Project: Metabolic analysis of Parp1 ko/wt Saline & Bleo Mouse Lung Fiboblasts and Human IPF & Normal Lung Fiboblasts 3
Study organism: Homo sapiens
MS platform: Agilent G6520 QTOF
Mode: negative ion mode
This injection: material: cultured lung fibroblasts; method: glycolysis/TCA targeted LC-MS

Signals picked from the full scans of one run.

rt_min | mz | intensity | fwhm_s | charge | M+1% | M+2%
5.52 | 345.012 | 6.6e2 | 20 | - | - | -
5.52 | 1036.065 | 5.6e2 | 78 | - | - | -
5.53 | 433.331 | 8.8e2 | 28 | - | - | -
5.55 | 251.129 | 1.1e3 | 6 | - | - | -
5.55 | 379.082 | 7.3e2 | 45 | - | - | -
5.55 | 263.058 | 7.0e2 | 11 | - | - | -
5.55 | 221.014 | 6.7e2 | 13 | - | - | -
5.57 | 294.176 | 9.4e2 | 39 | - | - | -
5.57 | 154.944 | 9.1e2 | 8 | - | - | -
5.57 | 224.165 | 8.1e2 | 48 | - | - | -
5.57 | 129.052 | 5.6e2 | 17 | - | - | -
5.58 | 311.168 | 1.1e3 | 13 | - | - | -
5.58 | 310.164 | 1.1e3 | 6 | - | - | -
5.58 | 271.228 | 9.3e2 | 18 | - | - | -
5.58 | 399.113 | 8.3e2 | 27 | - | - | -
5.58 | 154.946 | 7.5e2 | 45 | - | - | -
5.60 | 183.003 | 8.0e2 | 12 | - | - | -
5.60 | 345.143 | 7.8e2 | 22 | - | - | -
5.60 | 92.928 | 7.3e2 | 65 | - | - | -
5.60 | 340.989 | 6.8e2 | 20 | - | - | -
5.61 | 481.248 | 5.6e2 | 6 | - | - | -
5.63 | 299.004 | 1.0e3 | 9 | - | - | -
5.63 | 603.959 | 9.2e2 | 8 | - | - | -
5.63 | 181.062 | 8.3e2 | 33 | - | - | -
5.63 | 269.242 | 8.2e2 | 5 | - | - | -
5.63 | 994.030 | 7.2e2 | 45 | - | - | -
5.63 | 249.973 | 5.7e2 | 8 | - | - | -
5.65 | 116.169 | 7.5e2 | 45 | - | - | -
5.66 | 296.131 | 1.5e3 | 11 | - | - | -
5.66 | 271.224 | 1.0e3 | 42 | - | - | -
5.66 | 235.177 | 9.3e2 | 22 | - | - | -
5.66 | 294.117 | 8.6e2 | 6 | - | - | -
5.66 | 766.535 | 6.3e2 | 61 | - | - | -
5.68 | 417.071 | 6.9e2 | 21 | - | - | -
5.68 | 244.062 | 6.7e2 | 6 | - | - | -
5.68 | 267.157 | 5.9e2 | 18 | - | - | -
5.68 | 269.134 | 5.7e2 | 14 | - | - | -
5.70 | 183.007 | 8.4e2 | 12 | - | - | -
5.70 | 242.176 | 8.1e2 | 9 | - | - | -
5.70 | 215.164 | 6.3e2 | 9 | - | - | -
